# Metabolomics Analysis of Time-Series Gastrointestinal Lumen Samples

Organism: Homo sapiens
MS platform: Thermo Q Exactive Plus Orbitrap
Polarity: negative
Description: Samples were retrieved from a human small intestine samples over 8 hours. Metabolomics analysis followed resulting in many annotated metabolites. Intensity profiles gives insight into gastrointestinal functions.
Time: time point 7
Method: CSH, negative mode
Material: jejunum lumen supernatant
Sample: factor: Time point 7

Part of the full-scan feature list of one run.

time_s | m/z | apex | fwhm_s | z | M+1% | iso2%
715 | 215.0802 | 1.4e5 | 3 | - | - | -
715 | 468.9684 | 9.0e4 | 2 | - | - | -
715 | 142.0218 | 7.7e4 | 8 | - | - | -
716 | 213.1331 | 1.8e5 | 11 | - | - | -
716 | 156.9796 | 1.3e5 | 7 | - | - | -
716 | 306.9547 | 8.4e4 | 19 | - | - | -
716 | 258.0784 | 7.4e4 | 7 | - | - | -
716 | 212.0962 | 2.4e5 | 13 | - | - | -
716 | 350.9619 | 8.3e4 | 7 | - | - | -
716 | 367.2562 | 7.0e4 | 4 | - | - | -
717 | 481.3291 | 5.3e5 | 24 | - | - | -
717 | 121.0279 | 2.4e5 | 6 | - | - | -
717 | 483.3265 | 1.9e5 | 8 | - | - | -
717 | 239.1258 | 6.7e4 | 6 | - | - | -
718 | 141.0104 | 2.3e5 | 12 | - | - | -
718 | 316.9832 | 1.9e5 | 3 | - | - | -
718 | 416.9522 | 1.6e5 | 3 | - | - | -
718 | 417.3034 | 1.4e5 | 7 | - | - | -
718 | 216.9957 | 7.2e4 | 4 | - | - | -
718 | 706.5544 | 6.7e4 | 6 | - | - | -
718 | 213.0194 | 1.5e5 | 8 | - | - | -
718 | 394.2617 | 1.5e5 | 8 | - | - | -
718 | 795.5931 | 7.8e4 | 4 | - | - | -
718 | 470.2669 | 7.6e4 | 3 | - | - | -
718 | 312.1711 | 7.1e4 | 7 | - | - | -
719 | 482.3320 | 1.6e5 | 2 | - | - | -
719 | 146.0232 | 7.2e4 | 9 | - | - | -
719 | 215.0810 | 6.9e4 | 5 | - | - | -
719 | 300.1251 | 6.6e4 | 3 | - | - | -
719 | 240.1050 | 1.3e5 | 5 | - | - | -
719 | 375.1779 | 1.3e5 | 2 | - | - | -
719 | 320.9703 | 6.6e4 | 12 | - | - | -
720 | 212.1060 | 1.4e5 | 3 | - | - | -
720 | 445.2202 | 1.9e5 | 10 | - | - | -
720 | 359.0304 | 8.0e4 | 5 | - | - | -
721 | 941.7827 | 2.3e5 | 7 | - | - | -
721 | 705.5511 | 2.1e5 | 6 | - | - | -
721 | 511.0160 | 1.6e5 | 3 | - | - | -
721 | 379.2797 | 1.1e5 | 4 | - | - | -
721 | 458.9401 | 7.2e4 | 5 | - | - | -
721 | 198.0513 | 7.1e4 | 4 | - | - | -
721 | 891.6767 | 2.2e5 | 13 | 1 | 86 | -
721 | 1074.8454 | 1.7e5 | 6 | 1 | 47 | -
721 | 934.7268 | 1.5e5 | 6 | - | - | -
721 | 402.9363 | 1.2e5 | 5 | - | - | -
721 | 245.0672 | 8.2e4 | 10 | - | - | -
721 | 435.3405 | 6.7e4 | 6 | - | - | -
722 | 819.6379 | 3.7e5 | 18 | - | - | -
722 | 469.2644 | 3.0e5 | 17 | - | - | -
722 | 439.2824 | 2.8e5 | 17 | - | - | -
722 | 220.0192 | 1.8e5 | 4 | - | - | -
722 | 445.3522 | 1.5e5 | 5 | - | - | -
722 | 778.5931 | 1.3e5 | 4 | - | - | -
722 | 391.1446 | 1.1e5 | 16 | - | - | -
722 | 412.9654 | 7.6e4 | 12 | - | - | -
722 | 212.0517 | 2.3e5 | 4 | - | - | -
722 | 885.9352 | 1.6e5 | 5 | - | - | -
722 | 297.2424 | 8.2e4 | 5 | - | - | -
722 | 821.6394 | 7.1e4 | 7 | - | - | -
722 | 384.9702 | 6.9e4 | 4 | - | - | -
723 | 370.2427 | 2.5e5 | 19 | - | - | -
723 | 137.0259 | 2.1e5 | 5 | - | - | -
723 | 132.0551 | 7.6e4 | 11 | - | - | -
723 | 364.9776 | 1.4e5 | 3 | - | - | -
723 | 1014.8252 | 1.3e5 | 9 | - | - | -
724 | 116.9270 | 1.3e5 | 14 | - | - | -
724 | 213.0890 | 1.9e5 | 9 | - | - | -
724 | 213.1328 | 1.5e5 | 5 | - | - | -
724 | 232.1694 | 1.3e5 | 10 | - | - | -
724 | 322.9666 | 7.2e4 | 5 | - | - | -
724 | 242.1750 | 7.1e4 | 11 | - | - | -
725 | 368.2459 | 6.2e5 | 45 | - | - | -
725 | 212.0505 | 2.1e5 | 2 | - | - | -
725 | 192.9572 | 1.6e5 | 8 | - | - | -
725 | 212.1079 | 6.6e4 | 4 | - | - | -
726 | 150.0004 | 1.3e5 | 5 | - | - | -
726 | 341.1263 | 7.5e4 | 5 | - | - | -
727 | 1013.8217 | 1.9e5 | 2 | - | - | -
727 | 1073.8432 | 1.9e5 | 5 | - | - | -
727 | 215.0812 | 1.4e5 | 8 | - | - | -
727 | 123.0106 | 1.5e5 | 5 | - | - | -
728 | 211.2259 | 2.7e5 | 10 | - | - | -
728 | 212.9266 | 2.5e5 | 13 | - | - | -
728 | 347.0102 | 1.3e5 | 7 | - | - | -
728 | 435.3396 | 7.4e4 | 7 | - | - | -
728 | 927.9824 | 1.5e5 | 4 | 1 | 90 | -
729 | 226.0533 | 1.5e5 | 4 | - | - | -
729 | 308.9510 | 1.2e5 | 6 | - | - | -
730 | 213.1351 | 1.7e5 | 9 | - | - | -
730 | 380.2709 | 1.5e5 | 4 | - | - | -
731 | 1116.8931 | 3.3e5 | 8 | - | - | -
731 | 213.0890 | 1.6e5 | 6 | - | - | -
731 | 265.1469 | 1.3e5 | 10 | - | - | -
731 | 283.2545 | 7.4e4 | 6 | - | - | -
731 | 1057.8720 | 7.0e4 | 7 | - | - | -
731 | 137.0260 | 1.5e5 | 3 | - | - | -
732 | 140.9851 | 2.3e5 | 7 | - | - | -
732 | 370.2584 | 1.2e5 | 10 | - | - | -
732 | 215.0813 | 1.1e5 | 3 | - | - | -
732 | 338.9362 | 7.5e4 | 10 | - | - | -
733 | 1117.8951 | 2.5e5 | 2 | - | - | -
733 | 1056.8718 | 2.4e5 | 5 | - | - | -
733 | 970.0283 | 1.7e5 | 3 | 1 | 79 | -
733 | 1115.8903 | 3.8e5 | 10 | - | - | -
733 | 212.0510 | 3.2e5 | 5 | - | - | -
733 | 1055.8703 | 2.0e5 | 3 | - | - | -
733 | 330.9988 | 1.4e5 | 2 | - | - | -
733 | 268.1157 | 1.1e5 | 6 | - | - | -
733 | 441.2793 | 7.1e4 | 6 | - | - | -
734 | 334.9495 | 2.1e5 | 5 | - | - | -
734 | 140.9858 | 1.9e5 | 3 | - | - | -
734 | 146.0232 | 1.4e5 | 4 | - | - | -
735 | 352.2117 | 1.8e5 | 2 | - | - | -
735 | 255.1528 | 1.5e5 | 4 | - | - | -
735 | 357.2826 | 1.4e5 | 5 | - | - | -
736 | 126.0909 | 3.6e5 | 23 | - | - | -
736 | 236.1040 | 1.3e5 | 2 | - | - | -
736 | 1371.1332 | 1.2e5 | 15 | - | - | -
736 | 198.0512 | 1.2e5 | 2 | - | - | -
736 | 265.9460 | 7.1e4 | 6 | - | - | -
737 | 213.0141 | 1.5e5 | 4 | - | - | -
737 | 201.0243 | 7.1e4 | 4 | - | - | -
737 | 409.3046 | 6.9e4 | 14 | - | - | -
738 | 212.0959 | 2.4e5 | 22 | - | - | -
739 | 252.9462 | 6.9e4 | 13 | - | - | -
739 | 135.0342 | 2.6e5 | 4 | - | - | -
739 | 348.2300 | 1.4e5 | 9 | - | - | -
740 | 138.0181 | 1.8e5 | 8 | - | - | -
740 | 324.9205 | 1.2e5 | 5 | - | - | -
740 | 245.9828 | 9.3e4 | 22 | - | - | -
741 | 137.0258 | 1.7e5 | 8 | - | - | -
741 | 169.0856 | 1.1e5 | 5 | - | - | -
741 | 312.1710 | 1.5e5 | 3 | - | - | -
741 | 132.0551 | 1.2e5 | 4 | - | - | -
742 | 181.0526 | 1.5e5 | 6 | - | - | -
742 | 136.0150 | 1.3e5 | 3 | - | - | -
742 | 135.0342 | 2.3e5 | 4 | - | - | -
742 | 233.1539 | 1.7e5 | 3 | - | - | -
743 | 186.1123 | 6.4e5 | 39 | - | - | -
743 | 284.2668 | 5.1e5 | 45 | - | - | -
743 | 281.2477 | 2.8e5 | 17 | - | - | -
743 | 357.2825 | 1.4e5 | 5 | - | - | -
743 | 242.1750 | 1.3e5 | 7 | - | - | -
743 | 426.9806 | 1.2e5 | 4 | - | - | -
743 | 345.0146 | 1.1e5 | 5 | - | - | -
743 | 283.2544 | 7.2e4 | 6 | - | - | -
743 | 226.1439 | 6.7e4 | 7 | - | - | -
743 | 394.2855 | 4.9e5 | 44 | - | - | -
743 | 171.1377 | 3.4e5 | 32 | - | - | -
743 | 221.1536 | 1.5e5 | 6 | - | - | -
743 | 322.0212 | 1.5e5 | 3 | - | - | -
743 | 236.1041 | 1.4e5 | 8 | - | - | -
743 | 328.1673 | 1.4e5 | 10 | - | - | -
743 | 339.1989 | 1.2e5 | 7 | - | - | -
744 | 140.1065 | 1.2e5 | 7 | - | - | -
744 | 435.3297 | 1.1e5 | 5 | - | - | -
744 | 240.1598 | 1.0e5 | 4 | - | - | -
744 | 199.1692 | 1.9e5 | 19 | - | - | -
744 | 160.0964 | 1.4e5 | 3 | - | - | -
744 | 203.0314 | 9.4e4 | 3 | - | - | -
744 | 135.0342 | 2.3e5 | 5 | - | - | -
744 | 326.1865 | 1.5e5 | 4 | - | - | -
744 | 425.3373 | 6.8e4 | 26 | - | - | -
745 | 151.0386 | 1.8e5 | 5 | - | - | -
745 | 213.1331 | 1.6e5 | 14 | - | - | -
746 | 141.0460 | 2.0e5 | 13 | - | - | -
746 | 201.0243 | 9.2e4 | 4 | - | - | -
746 | 292.1908 | 8.8e4 | 16 | - | - | -
746 | 215.0811 | 1.1e5 | 9 | - | - | -
746 | 187.1154 | 1.0e5 | 5 | - | - | -
747 | 199.0440 | 1.3e5 | 4 | - | - | -
747 | 354.2640 | 1.2e5 | 5 | - | - | -
748 | 126.0909 | 3.7e5 | 19 | - | - | -
748 | 212.0516 | 2.3e5 | 25 | - | - | -
748 | 211.2255 | 2.0e5 | 6 | - | - | -
748 | 212.9269 | 1.9e5 | 5 | - | - | -
748 | 287.1967 | 1.1e5 | 11 | - | - | -
748 | 311.1677 | 7.8e5 | 35 | - | - | -
748 | 325.1833 | 7.2e5 | 35 | - | - | -
748 | 171.1013 | 4.2e5 | 29 | - | - | -
748 | 356.2797 | 4.2e5 | 10 | - | - | -
748 | 129.0906 | 3.7e5 | 33 | - | - | -
748 | 337.2351 | 2.6e5 | 26 | 1 | 25 | -
748 | 372.2743 | 2.4e5 | 34 | - | - | -
748 | 333.2621 | 2.2e5 | 6 | - | - | -
748 | 145.0855 | 2.1e5 | 16 | - | - | -
748 | 417.3211 | 2.0e5 | 13 | - | - | -
748 | 338.9362 | 1.9e5 | 2 | - | - | -
748 | 273.9780 | 1.4e5 | 6 | - | - | -
748 | 119.9454 | 1.4e5 | 7 | - | - | -
748 | 270.9417 | 1.3e5 | 11 | - | - | -
748 | 135.0436 | 1.2e5 | 10 | - | - | -
748 | 417.3043 | 1.1e5 | 2 | - | - | -
748 | 239.0888 | 1.1e5 | 26 | - | - | -
748 | 406.9233 | 6.8e4 | 5 | - | - | -
749 | 409.2901 | 6.2e5 | 18 | 1 | 23 | 41
749 | 157.0855 | 3.8e5 | 36 | - | - | -
749 | 263.9491 | 3.5e5 | 21 | - | - | -
749 | 297.1520 | 3.1e5 | 29 | - | - | -
749 | 274.1804 | 2.9e5 | 19 | - | - | -
749 | 213.9251 | 2.7e5 | 6 | - | - | -
749 | 196.0239 | 2.4e5 | 8 | - | - | -
749 | 227.2006 | 2.0e5 | 8 | - | - | -
749 | 290.1752 | 1.8e5 | 13 | - | - | -
749 | 232.1695 | 1.6e5 | 4 | - | - | -
749 | 265.1470 | 1.6e5 | 4 | - | - | -
749 | 388.0285 | 1.5e5 | 10 | - | - | -
749 | 241.0186 | 1.5e5 | 14 | - | - | -
749 | 332.2352 | 1.3e5 | 4 | - | - | -
749 | 240.1597 | 1.3e5 | 3 | - | - | -
749 | 213.0143 | 1.5e5 | 6 | - | - | -
749 | 213.0197 | 1.4e5 | 6 | - | - | -
750 | 183.0318 | 1.5e5 | 2 | - | - | -
750 | 240.9823 | 1.3e5 | 2 | - | - | -
750 | 226.1438 | 1.1e5 | 12 | - | - | -
750 | 304.2068 | 6.7e4 | 5 | - | - | -
750 | 135.0342 | 2.3e5 | 4 | - | - | -
750 | 233.1538 | 1.6e5 | 3 | - | - | -
750 | 334.1056 | 1.3e5 | 4 | - | - | -
750 | 123.0106 | 2.2e5 | 21 | - | - | -
750 | 143.0698 | 1.6e5 | 6 | - | - | -
750 | 185.1168 | 1.1e5 | 23 | - | - | -
750 | 409.3047 | 7.8e4 | 3 | - | - | -
751 | 143.9899 | 1.9e5 | 7 | - | - | -
751 | 184.0965 | 1.6e5 | 6 | - | - | -
751 | 123.0072 | 1.1e5 | 6 | - | - | -
752 | 375.1777 | 1.6e5 | 9 | - | - | -
752 | 423.2749 | 1.2e5 | 2 | - | - | -
753 | 118.9680 | 2.9e5 | 19 | - | - | -
753 | 365.2660 | 2.5e5 | 21 | - | - | -
753 | 174.1121 | 1.6e5 | 8 | - | - | -
753 | 389.2897 | 1.5e5 | 10 | - | - | -
753 | 262.0665 | 1.1e5 | 15 | - | - | -
753 | 225.1096 | 2.6e5 | 34 | - | - | -
753 | 137.0260 | 2.1e5 | 12 | - | - | -
753 | 269.2115 | 7.0e4 | 5 | - | - | -
754 | 341.1264 | 8.9e4 | 9 | - | - | -
754 | 212.0995 | 1.8e5 | 9 | - | - | -
754 | 146.9645 | 1.0e5 | 3 | - | - | -
755 | 129.0542 | 2.2e5 | 29 | - | - | -
755 | 115.0749 | 1.5e5 | 4 | - | - | -
755 | 213.0208 | 1.3e5 | 14 | - | - | -
755 | 435.3399 | 2.3e5 | 7 | - | - | -
755 | 198.9743 | 1.7e5 | 19 | - | - | -
755 | 265.9459 | 1.3e5 | 7 | - | - | -
755 | 239.1260 | 1.2e5 | 12 | - | - | -
755 | 297.2423 | 1.2e5 | 3 | - | - | -
755 | 282.9748 | 1.2e5 | 12 | - | - | -
755 | 461.3651 | 1.2e5 | 3 | - | - | -
755 | 171.0185 | 1.1e5 | 7 | - | - | -
755 | 409.3044 | 7.4e4 | 6 | - | - | -
755 | 241.1056 | 1.5e5 | 3 | - | - | -
755 | 406.9232 | 1.1e5 | 3 | - | - | -
756 | 472.9558 | 1.0e5 | 5 | - | - | -
756 | 197.0422 | 9.7e4 | 30 | - | - | -
757 | 391.2733 | 1.2e5 | 6 | - | - | -
757 | 232.9747 | 1.1e5 | 10 | - | - | -
757 | 150.0004 | 1.0e5 | 3 | - | - | -
758 | 116.9709 | 6.0e5 | 53 | - | - | -
758 | 172.0964 | 2.8e5 | 33 | - | - | -
758 | 213.1358 | 1.3e5 | 8 | - | - | -
758 | 383.1735 | 1.1e5 | 6 | - | - | -
758 | 289.0310 | 4.4e5 | 14 | - | - | -
758 | 280.9776 | 3.9e5 | 21 | - | - | -
758 | 131.0698 | 1.5e5 | 6 | - | - | -
758 | 287.1138 | 1.4e5 | 6 | - | - | -
758 | 370.0324 | 1.1e5 | 7 | - | - | -
759 | 324.9207 | 1.2e5 | 3 | - | - | -
759 | 158.1253 | 1.1e5 | 3 | - | - | -
759 | 212.0961 | 2.8e5 | 5 | - | - | -
759 | 203.0315 | 1.0e5 | 7 | - | - | -
760 | 121.0279 | 3.9e5 | 44 | - | - | -
760 | 240.9773 | 2.3e5 | 6 | - | - | -
760 | 136.9896 | 2.3e5 | 28 | - | - | -
760 | 416.9522 | 2.0e5 | 4 | - | - | -
760 | 137.0341 | 1.5e5 | 5 | - | - | -
760 | 168.0287 | 1.4e5 | 5 | - | - | -
760 | 227.0888 | 1.2e5 | 5 | - | - | -
760 | 211.9282 | 7.1e5 | 23 | 1 | 8 | -
760 | 159.1012 | 4.1e5 | 34 | - | - | -
760 | 173.1169 | 3.2e5 | 21 | - | - | -
760 | 198.0467 | 1.8e5 | 3 | - | - | -
760 | 286.0353 | 1.7e5 | 6 | - | - | -
760 | 305.9861 | 1.4e5 | 5 | - | - | -
760 | 268.1157 | 1.3e5 | 5 | - | - | -
760 | 402.9367 | 1.2e5 | 3 | - | - | -
761 | 286.1107 | 7.4e5 | 29 | - | - | -
761 | 134.0456 | 3.9e5 | 5 | - | - | -
761 | 346.0654 | 2.6e5 | 5 | - | - | -
761 | 379.2672 | 2.5e5 | 4 | - | - | -
761 | 449.3113 | 2.4e5 | 4 | - | - | -
761 | 266.9623 | 2.1e5 | 17 | - | - | -
761 | 294.9861 | 1.7e5 | 4 | - | - | -
761 | 187.0961 | 6.6e4 | 15 | - | - | -
761 | 226.0896 | 6.0e5 | 27 | - | - | -
761 | 220.0191 | 4.0e5 | 2 | - | - | -
761 | 215.0034 | 3.3e5 | 2 | - | - | -
761 | 145.0855 | 3.2e5 | 5 | - | - | -
761 | 183.0318 | 2.4e5 | 5 | - | - | -
761 | 334.9495 | 2.3e5 | 5 | - | - | -
761 | 273.9778 | 2.2e5 | 4 | - | - | -
761 | 245.0673 | 2.2e5 | 2 | - | - | -
761 | 285.9990 | 1.7e5 | 5 | - | - | -
761 | 258.0788 | 1.3e5 | 3 | - | - | -
761 | 167.0349 | 1.3e5 | 2 | - | - | -
761 | 300.1256 | 1.2e5 | 6 | - | - | -
761 | 336.9464 | 1.1e5 | 2 | - | - | -
762 | 155.0003 | 4.6e5 | 2 | - | - | -
762 | 154.9459 | 3.8e5 | 2 | - | - | -
762 | 348.9650 | 3.5e5 | 16 | - | - | -
762 | 272.0952 | 3.1e5 | 5 | - | - | -
762 | 302.0876 | 1.6e5 | 2 | - | - | -
762 | 350.9619 | 1.5e5 | 2 | - | - | -
762 | 254.9602 | 1.4e5 | 2 | - | - | -
762 | 246.0604 | 1.3e5 | 1 | - | - | -
762 | 312.0126 | 1.2e5 | 3 | - | - | -
762 | 262.9754 | 6.6e5 | 2 | - | - | -
762 | 362.9807 | 6.0e5 | 14 | - | - | -
762 | 194.9873 | 5.6e5 | 3 | - | - | -
762 | 658.9749 | 5.4e5 | 1 | - | - | -
762 | 403.0199 | 5.0e5 | 3 | - | - | -
762 | 494.9685 | 4.8e5 | 2 | - | - | -
762 | 321.0168 | 4.3e5 | 3 | - | - | -
762 | 485.0221 | 3.9e5 | 1 | - | - | -
762 | 389.0047 | 3.9e5 | 2 | - | - | -
762 | 256.0821 | 3.8e5 | 6 | - | - | -
762 | 142.9947 | 3.5e5 | 2 | - | - | -
762 | 412.9653 | 3.3e5 | 1 | - | - | -
762 | 430.9677 | 3.2e5 | 5 | - | - | -
762 | 202.9861 | 3.2e5 | 3 | - | - | -
762 | 330.9626 | 2.9e5 | 2 | - | - | -
762 | 171.0260 | 2.8e5 | 3 | - | - | -
762 | 366.9923 | 2.7e5 | 3 | - | - | -
762 | 564.9872 | 2.4e5 | 4 | - | - | -
762 | 369.9960 | 2.2e5 | 3 | - | - | -
762 | 212.1007 | 2.0e5 | 5 | - | - | -
762 | 446.0267 | 1.9e5 | 5 | - | - | -
762 | 284.9897 | 1.8e5 | 3 | - | - | -
762 | 482.9842 | 1.7e5 | 3 | - | - | -
762 | 579.0032 | 5.2e5 | 2 | - | - | -
762 | 646.9902 | 4.1e5 | 1 | - | - | -
762 | 444.9834 | 3.5e5 | 4 | - | - | -
762 | 448.9956 | 3.4e5 | 2 | - | - | -
762 | 567.0256 | 3.1e5 | 2 | - | - | -
762 | 218.0054 | 1.9e5 | 4 | - | - | -
762 | 294.0772 | 1.4e5 | 6 | - | - | -
763 | 511.0155 | 7.3e5 | 2 | - | - | -
763 | 591.0235 | 6.9e5 | 2 | - | - | -
763 | 495.0050 | 6.5e5 | 2 | - | - | -
763 | 661.0069 | 6.0e5 | 2 | - | - | -
763 | 497.0003 | 5.7e5 | 3 | - | - | -
763 | 316.9774 | 5.7e5 | 2 | - | - | -
763 | 577.0076 | 5.5e5 | 2 | - | - | -
763 | 675.0222 | 5.0e5 | 2 | - | - | -
763 | 398.9822 | 4.9e5 | 3 | - | - | -
763 | 724.9824 | 4.4e5 | 2 | - | - | -
763 | 560.9763 | 3.8e5 | 2 | - | - | -
763 | 480.9864 | 3.7e5 | 2 | - | - | -
763 | 154.9946 | 3.5e5 | 3 | - | - | -
763 | 562.9904 | 3.3e5 | 2 | - | - | -
763 | 574.9918 | 3.1e5 | 2 | - | - | -
763 | 642.9793 | 2.9e5 | 2 | - | - | -
763 | 757.0253 | 2.8e5 | 2 | - | - | -
763 | 304.2100 | 2.5e5 | 3 | - | - | -
763 | 478.9736 | 1.3e5 | 2 | - | - | -
763 | 125.0417 | 1.2e5 | 3 | - | - | -
763 | 185.0414 | 1.1e5 | 5 | - | - | -
763 | 298.1290 | 7.8e5 | 5 | 1 | 10 | -
763 | 236.9702 | 6.4e5 | 3 | - | - | -
763 | 212.1346 | 4.5e5 | 3 | - | - | -
763 | 492.9887 | 4.2e5 | 2 | - | - | -
763 | 181.0081 | 3.6e5 | 2 | - | - | -
763 | 410.9859 | 3.5e5 | 2 | - | - | -
763 | 269.0875 | 3.4e5 | 7 | - | - | -
763 | 347.0102 | 2.9e5 | 2 | - | - | -
763 | 248.9961 | 2.7e5 | 2 | - | - | -
763 | 429.0128 | 2.4e5 | 2 | - | - | -
763 | 396.9705 | 1.2e5 | 2 | - | - | -
763 | 414.9979 | 1.0e5 | 3 | - | - | -
764 | 344.1344 | 4.3e5 | 5 | - | - | -
764 | 123.9005 | 2.2e5 | 3 | - | - | -
764 | 116.9193 | 7.4e4 | 6 | - | - | -
764 | 262.0201 | 1.6e5 | 2 | - | - | -
765 | 186.0380 | 1.9e5 | 2 | - | - | -
765 | 341.1265 | 1.2e5 | 1 | - | - | -
765 | 141.0104 | 3.4e5 | 3 | - | - | -
765 | 116.9329 | 2.0e5 | 8 | - | - | -
765 | 240.1050 | 1.4e5 | 7 | - | - | -
765 | 114.9347 | 3.5e5 | 4 | - | - | -
765 | 159.9849 | 9.7e4 | 6 | - | - | -
766 | 135.0343 | 1.8e5 | 11 | - | - | -
766 | 331.2664 | 1.3e5 | 3 | - | - | -
766 | 393.2832 | 1.1e5 | 6 | - | - | -
767 | 141.0219 | 1.9e5 | 3 | - | - | -
767 | 143.9899 | 1.7e5 | 6 | - | - | -
767 | 134.9739 | 1.0e5 | 3 | - | - | -
768 | 146.9644 | 6.2e5 | 8 | - | - | -
768 | 198.8960 | 1.7e5 | 7 | - | - | -
768 | 328.9834 | 1.5e5 | 6 | - | - | -
768 | 215.0811 | 1.3e5 | 3 | - | - | -
